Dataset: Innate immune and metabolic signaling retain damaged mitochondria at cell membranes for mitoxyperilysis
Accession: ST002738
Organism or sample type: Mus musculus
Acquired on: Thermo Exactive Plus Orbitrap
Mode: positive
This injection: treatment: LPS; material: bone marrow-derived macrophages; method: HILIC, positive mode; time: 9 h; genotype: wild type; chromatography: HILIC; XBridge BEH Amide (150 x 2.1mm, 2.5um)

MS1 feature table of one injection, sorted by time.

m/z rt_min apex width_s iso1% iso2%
197.9727 14.57 6.9e5 17 - -
730.0000 14.57 6.5e5 17 - -
199.9697 14.57 5.9e5 19 - -
364.9699 14.57 3.9e5 14 - -
739.9853 14.57 3.1e5 14 - -
305.9755 14.57 2.8e5 14 - -
330.0577 14.61 4.5e5 14 - -
220.8988 14.61 3.3e5 10 - -
372.0681 14.61 2.5e5 12 - -
93.9634 14.61 2.4e5 12 - -
264.7549 14.65 3.1e6 10 - -
379.9080 14.65 2.3e6 12 - -
381.9051 14.65 2.0e6 12 - -
775.8520 14.65 1.9e6 10 - -
796.7818 14.65 1.8e6 10 - -
754.9224 14.65 1.7e6 12 7 84
777.8492 14.65 1.7e6 10 - -
410.6223 14.65 1.6e6 10 - -
773.8550 14.65 1.6e6 10 - -
486.5524 14.65 1.5e6 10 - -
798.7788 14.65 1.5e6 10 - -
412.6196 14.65 1.5e6 10 - -
484.5552 14.65 1.4e6 10 - -
340.6845 14.65 1.4e6 10 - -
752.9253 14.65 1.4e6 12 - -
817.7113 14.65 1.3e6 10 - -
400.8374 14.65 1.3e6 10 - -
794.7846 14.65 1.2e6 10 - -
377.9109 14.65 1.1e6 12 - -
402.8345 14.65 1.0e6 10 - -
779.8464 14.65 1.0e6 10 - -
488.5499 14.65 1.0e6 10 - -
819.7085 14.65 9.4e5 10 - -
758.9166 14.65 8.7e5 14 - -
560.4845 14.65 8.6e5 10 - -
800.7761 14.65 8.5e5 10 - -
383.9023 14.65 8.2e5 12 - -
408.6250 14.65 7.5e5 10 - -
771.8578 14.65 7.4e5 10 - -
414.6170 14.65 7.1e5 10 - -
558.4871 14.65 6.9e5 10 - -
562.4818 14.65 6.6e5 10 - -
388.6296 14.65 6.2e5 14 - -
91.9663 14.65 6.2e5 14 - -
266.7523 14.65 5.9e5 10 - -
462.5624 14.65 5.7e5 12 - -
464.5599 14.65 5.4e5 10 - -
390.6268 14.65 5.2e5 14 - -
190.8231 14.65 5.1e5 10 - -
781.8435 14.65 4.6e5 10 - -
218.9018 14.65 4.5e5 10 - -
314.6968 14.65 4.4e5 14 - -
386.6325 14.65 3.8e5 14 - -
760.9137 14.65 3.7e5 10 - -
312.7000 14.65 3.6e5 14 - -
432.9113 14.65 3.5e5 12 - -
434.9083 14.65 3.4e5 10 - -
538.4931 14.65 3.3e5 10 - -
466.5574 14.65 3.2e5 10 - -
487.9116 14.65 3.0e5 10 - -
342.6821 14.65 2.8e5 10 - -
460.5654 14.65 2.6e5 10 - -
540.4911 14.65 2.5e5 10 - -
385.8995 14.65 2.4e5 10 - -
536.4957 14.65 2.4e5 10 - -
316.6943 14.65 2.3e5 12 - -
392.6249 14.65 2.2e5 12 - -
540.9149 14.65 2.2e5 10 - -
485.9148 14.65 2.2e5 10 - -
316.6979 14.65 2.1e5 12 - -
106.0862 14.69 1.1e6 10 - -
79.9896 14.69 5.5e5 19 - -
413.9790 14.69 4.4e5 17 - -
415.9761 14.69 2.7e5 14 - -
297.9291 14.69 2.2e5 14 - -
733.9940 14.73 1.4e6 19 - -
260.0525 14.73 9.0e5 12 - -
737.9883 14.73 6.7e5 17 - -
411.9819 14.73 5.1e5 17 - -
170.0577 14.73 5.0e5 10 - -
96.9217 14.73 4.2e5 26 - -
219.0263 14.73 3.5e5 7 - -
154.9901 14.73 3.0e5 54 - -
466.9822 14.73 2.7e5 14 - -
240.7650 14.73 2.5e5 19 - -
186.0760 14.77 3.1e6 12 9 -
174.0582 14.77 2.7e6 12 - -
221.9975 14.77 2.4e6 10 - -
657.2332 14.77 2.3e6 10 27 -
248.0422 14.77 2.2e6 12 - -
265.0242 14.77 2.2e6 10 - -
263.0238 14.77 1.6e6 10 - -
98.5119 14.77 1.4e6 81 - -
446.0529 14.77 1.3e6 10 - -
222.0969 14.77 1.2e6 10 - -
122.0811 14.77 1.2e6 12 - -
444.0557 14.77 1.2e6 10 - -
133.0989 14.77 1.1e6 10 - -
192.0687 14.77 1.1e6 10 - -
322.0539 14.77 8.7e5 10 - -
168.0654 14.77 8.0e5 12 - -
448.0499 14.77 7.9e5 10 - -
250.0376 14.77 7.8e5 12 - -
87.0934 14.77 7.6e5 10 - -
267.0201 14.77 6.5e5 10 - -
115.0753 14.77 6.2e5 10 - -
245.0585 14.77 5.6e5 10 - -
227.9905 14.77 5.6e5 10 - -
174.9565 14.77 5.4e5 56 - -
80.0494 14.77 5.4e5 10 - -
442.0587 14.77 4.8e5 10 - -
127.0389 14.77 4.7e5 10 - -
158.1538 14.77 4.1e5 26 - -
238.7678 14.77 3.8e5 19 - -
313.1208 14.77 3.4e5 12 - -
189.0576 14.77 3.2e5 10 - -
253.0282 14.77 3.2e5 10 - -
128.0705 14.77 3.1e5 14 - -
97.0647 14.77 2.7e5 10 - -
73.0648 14.77 2.4e5 10 - -
366.1384 14.81 3.0e6 10 14 -
144.0654 14.81 1.3e6 12 - -
85.0284 14.81 9.1e5 10 - -
709.0703 14.81 8.4e5 10 - -
126.0549 14.81 7.6e5 10 - -
180.0865 14.81 6.4e5 10 - -
99.5121 14.81 5.0e5 42 - -
70.0652 14.81 4.9e5 12 - -
145.0495 14.81 4.8e5 10 - -
245.0762 14.81 4.5e5 14 - -
344.0404 14.81 3.9e5 10 - -
116.0705 14.81 3.8e5 12 - -
130.0499 14.81 2.8e5 12 - -
111.0916 14.85 1.1e6 58 - -
160.0426 14.85 5.8e5 10 - -
249.1262 14.85 5.2e5 7 - -
111.0202 14.85 4.0e5 63 - -
840.3970 14.93 1.4e6 18 - -
544.6163 14.93 1.2e6 20 - -
844.3911 14.93 7.0e5 18 - -
836.4028 14.93 5.5e5 16 - -
554.6005 14.93 5.3e5 18 - -
121.9743 14.93 4.3e5 20 - -
80.9666 14.93 3.8e5 9 - -
846.3881 14.93 3.3e5 16 - -
209.0781 14.93 2.6e5 38 - -
132.9871 14.93 2.5e5 32 - -
199.0939 14.93 2.4e5 16 - -
610.5614 14.97 3.1e6 18 - -
662.5293 14.97 2.8e6 18 - -
436.6867 14.97 2.8e6 20 - -
786.4333 14.97 1.9e6 18 - -
602.5743 14.97 1.5e6 18 - -
612.5585 14.97 1.2e6 18 - -
660.5323 14.97 8.5e5 18 - -
496.6426 14.97 8.1e5 18 - -
213.1094 14.97 6.7e5 160 - -
896.3594 14.97 6.6e5 16 - -
776.4481 14.97 4.6e5 18 - -
778.4450 15.01 1.7e6 18 10 -
670.5177 15.01 1.3e6 18 - -
112.1120 15.01 1.0e6 16 - -
80.9670 15.01 4.7e5 14 - -
668.5205 15.04 2.9e6 18 - -
724.4813 15.04 2.8e6 18 - -
722.4843 15.04 2.7e6 18 - -
726.4785 15.04 2.1e6 18 - -
720.4871 15.04 1.5e6 18 - -
898.3565 15.04 1.1e6 16 - -
243.0729 15.04 1.0e6 20 - -
838.3998 15.04 1.0e6 18 - -
788.4304 15.04 8.0e5 18 - -
203.2227 15.04 5.8e5 11 - -
672.5147 15.04 4.4e5 16 - -
894.3623 15.04 3.9e5 16 - -
168.1469 15.04 2.9e5 11 - -
790.4271 15.04 2.8e5 18 - -
202.0846 15.04 2.8e5 11 - -
763.5094 15.04 2.3e5 14 - -
550.6076 15.08 3.1e6 20 - -
494.6456 15.08 2.6e6 20 - -
187.1188 15.08 1.9e6 195 - -
262.1053 15.08 1.6e6 14 11 34
552.6047 15.08 1.4e6 20 - -
842.3941 15.08 1.3e6 18 - -
728.4754 15.08 1.1e6 18 - -
202.8560 15.08 9.6e5 20 - -
378.7281 15.08 8.7e5 20 - -
438.6838 15.08 6.5e5 20 - -
730.4724 15.08 4.7e5 14 - -
718.4901 15.08 4.0e5 16 - -
245.0698 15.08 3.0e5 20 - -
260.8142 15.12 2.6e6 20 - -
320.7695 15.12 8.2e5 20 - -
614.5555 15.12 3.3e5 18 - -
265.9986 15.12 3.2e5 18 - -
319.2596 15.12 2.7e5 7 - -
860.4473 15.12 2.2e5 16 - -
690.5669 15.16 2.5e6 18 - -
746.5291 15.16 2.3e6 16 - -
686.5727 15.16 2.1e6 18 - -
806.4839 15.16 2.0e6 16 - -
748.5246 15.16 2.0e6 14 - -
804.4868 15.16 1.7e6 18 - -
231.9718 15.16 1.5e6 9 - -
692.5639 15.16 1.5e6 16 - -
808.4810 15.16 1.3e6 18 - -
750.5217 15.16 1.3e6 18 - -
142.9004 15.16 1.0e6 20 - -
802.4897 15.16 9.7e5 18 - -
810.4782 15.16 7.5e5 14 - -
347.8885 15.16 6.8e5 9 - -
684.5755 15.16 6.6e5 18 - -
694.5610 15.16 6.4e5 11 - -
349.8857 15.16 5.3e5 9 - -
407.8441 15.16 5.1e5 9 - -
752.5190 15.16 5.0e5 18 - -
636.6032 15.16 5.0e5 11 - -
866.4388 15.16 4.0e5 18 - -
884.4918 15.16 3.4e5 9 - -
498.6833 15.16 3.2e5 9 - -
520.6871 15.16 2.8e5 11 - -
800.4924 15.16 2.6e5 16 - -
262.8113 15.16 2.5e5 14 - -
556.6410 15.16 2.4e5 7 - -
502.6776 15.16 2.3e5 7 - -
263.9360 15.16 2.3e5 9 - -
568.6599 15.19 1.9e6 11 - -
342.8169 15.19 1.9e6 11 - -
634.6059 15.19 1.7e6 14 - -
206.8936 15.19 1.4e6 11 - -
518.6902 15.19 1.4e6 11 - -
576.6482 15.19 1.3e6 11 - -
744.5319 15.19 1.3e6 18 - -
626.6178 15.19 1.3e6 11 - -
289.9302 15.19 1.2e6 9 - -
774.5663 15.19 9.8e5 7 - -
460.7313 15.19 9.6e5 11 - -
208.8907 15.19 9.1e5 11 - -
313.9745 15.19 7.6e5 9 - -
291.9272 15.19 7.4e5 9 - -
708.6202 15.19 6.9e5 7 - -
402.7725 15.19 6.8e5 9 - -
886.4894 15.19 6.5e5 7 - -
382.7657 15.19 5.5e5 11 - -
742.5348 15.19 4.8e5 18 - -
864.4418 15.19 4.7e5 18 - -
578.6449 15.19 4.5e5 9 - -
890.4837 15.19 4.3e5 9 - -
322.8102 15.19 3.4e5 11 - -
264.8518 15.19 3.3e5 11 - -
195.9956 15.19 3.2e5 9 - -
500.6805 15.19 3.0e5 9 - -
776.5629 15.19 3.0e5 9 - -
247.0040 15.19 2.9e5 16 - -
275.0995 15.19 2.5e5 9 - -
438.7273 15.19 2.2e5 11 - -
620.7421 15.23 3.1e6 7 - -
562.7842 15.23 2.9e6 7 - -
164.9478 15.23 2.9e6 9 - -
678.6999 15.23 2.7e6 7 - -
616.7480 15.23 2.3e6 7 - -
482.7788 15.23 2.2e6 9 - -
424.8200 15.23 1.6e6 7 - -
758.7055 15.23 1.5e6 7 - -
232.9349 15.23 1.5e6 9 - -
760.7023 15.23 1.2e6 7 - -
564.7812 15.23 9.5e5 7 - -
256.0162 15.23 8.4e5 13 - -
406.8102 15.23 8.1e5 9 - -
287.9804 15.23 6.3e5 13 - -
338.0189 15.23 6.1e5 11 - -
346.8545 15.23 6.0e5 7 - -
336.9115 15.23 5.0e5 13 - -
274.1054 15.23 2.2e5 11 - -
338.9085 15.23 2.1e5 9 - -
394.9434 15.27 1.6e6 7 - -
135.0027 15.27 1.6e6 18 - -
155.9741 15.27 1.6e6 22 - -
90.9766 15.27 1.5e6 25 - -
255.1309 15.27 5.6e5 16 - -
197.0006 15.27 5.6e5 38 - -
418.9144 15.27 2.9e5 9 - -
695.9684 15.31 2.8e6 9 - -
876.9308 15.31 2.5e6 7 26 75
336.9849 15.31 1.8e6 56 - -
613.9658 15.31 1.0e6 9 - -
806.9507 15.31 9.8e5 7 - -
209.1145 15.31 7.8e5 83 - -
177.9908 15.31 6.6e5 20 - -
684.9446 15.31 6.0e5 7 - -
277.1128 15.31 5.8e5 13 - -
722.9543 15.31 5.7e5 11 - -
176.0657 15.31 5.6e5 25 - -
640.9519 15.31 5.5e5 9 - -
276.0246 15.31 4.8e5 11 - -
341.9961 15.31 4.8e5 18 - -
188.0541 15.31 4.6e5 18 - -
359.1156 15.31 4.5e5 11 - -
113.1072 15.31 4.5e5 13 - -
244.0786 15.31 3.9e5 13 - -
185.0492 15.31 3.9e5 13 - -
88.0756 15.31 2.8e5 20 - -
193.1198 15.31 2.1e5 25 - -
358.0274 15.34 2.5e6 13 - -
582.9939 15.34 2.2e6 22 - -
299.0082 15.34 1.8e6 20 - -
831.4969 15.34 1.8e6 14 - -
664.9967 15.34 1.7e6 20 17 -
749.4928 15.34 1.4e6 14 85 -
708.4922 15.34 1.1e6 14 35 -
604.0367 15.34 9.7e5 11 - -
442.9590 15.34 9.4e5 25 - -
522.0340 15.34 7.5e5 13 - -
791.4939 15.34 6.2e5 11 - -
688.9670 15.34 5.5e5 18 - -
440.0306 15.34 5.1e5 13 - -
340.0710 15.34 4.8e5 25 - -
144.9821 15.34 4.6e5 20 - -
463.0145 15.34 4.5e5 18 - -
545.0180 15.34 4.2e5 16 - -
768.0399 15.34 3.4e5 9 - -
362.9562 15.34 3.4e5 13 - -
284.9928 15.34 3.4e5 7 - -
686.0379 15.34 3.2e5 9 - -
389.0398 15.34 2.9e5 9 - -
657.1164 15.34 2.8e5 9 - -
172.9796 15.38 1.5e6 36 - -
872.4970 15.38 1.2e6 14 123 -
667.4920 15.38 6.8e5 14 - -
372.1108 15.38 6.7e5 7 - -
411.1078 15.38 5.6e5 9 - -
257.1718 15.38 3.3e5 49 - -
454.1141 15.38 3.0e5 14 - -
187.0625 15.38 2.5e5 14 - -
746.9992 15.42 1.5e6 18 25 -
829.0020 15.42 1.0e6 18 29 -
269.1137 15.42 6.7e5 16 - -
185.1808 15.42 4.8e5 38 - -
852.9710 15.42 3.1e5 11 - -
167.0314 15.45 2.9e6 9 - -
472.1136 15.45 1.4e6 9 - -
390.1102 15.45 1.3e6 9 - -
554.1160 15.45 6.8e5 9 - -
795.0079 15.45 5.3e5 40 - -
636.1189 15.45 4.6e5 9 - -
223.0937 15.45 2.9e5 43 - -
123.0027 15.45 2.8e5 45 - -
253.9737 15.45 2.8e5 50 - -
146.9802 15.45 2.3e5 16 - -
884.5198 15.49 2.8e6 18 - -
233.0868 15.49 2.0e6 9 - -
315.0895 15.49 8.9e5 9 - -
397.0924 15.49 8.0e5 9 - -
673.1115 15.49 7.6e5 11 - -
643.1009 15.49 3.9e5 9 - -
713.0046 15.49 2.8e5 16 - -
636.9743 15.49 2.2e5 9 - -
263.0974 15.53 2.4e6 9 - -
345.1000 15.53 2.4e6 9 - -
241.1155 15.53 2.2e6 9 - -
193.1310 15.53 1.4e6 171 - -
427.1032 15.53 1.3e6 9 - -
509.1064 15.53 1.1e6 9 - -
830.5448 15.53 1.0e6 13 61 -
707.5400 15.53 1.0e6 13 - -
591.1090 15.53 1.0e6 9 - -
548.0204 15.53 6.6e5 13 - -
630.0225 15.53 5.5e5 13 - -
436.0112 15.53 5.2e5 18 - -
185.0481 15.53 5.0e5 70 - -
764.0212 15.53 4.6e5 22 - -
104.9638 15.53 4.3e5 20 - -
873.5315 15.53 3.6e5 13 - -
709.5269 15.53 3.2e5 22 - -
186.9277 15.53 2.8e5 20 - -
383.1132 15.57 2.7e6 11 - -
247.1023 15.57 1.4e6 9 - -
629.1215 15.57 1.3e6 9 - -
871.5451 15.57 1.1e6 11 55 -
789.5426 15.57 1.0e6 9 59 -
329.1052 15.57 9.3e5 11 - -
225.1206 15.57 8.8e5 9 - -
740.0430 15.57 8.8e5 18 26 -
547.1201 15.57 8.3e5 11 - -
465.1164 15.57 7.5e5 9 - -
748.5409 15.57 7.0e5 9 50 -
256.0086 15.57 6.7e5 16 - -
302.0110 15.57 6.6e5 11 - -
575.1142 15.57 6.1e5 11 - -
793.1263 15.57 5.9e5 9 - -
666.5398 15.57 5.5e5 9 - -
791.5296 15.57 5.3e5 11 - -
711.1239 15.57 5.3e5 9 - -
290.1081 15.57 5.2e5 7 - -
657.1166 15.57 4.9e5 7 - -
313.0661 15.57 4.5e5 11 - -
466.0173 15.57 4.5e5 13 - -
832.5312 15.57 4.4e5 18 - -
338.0111 15.57 4.3e5 18 - -
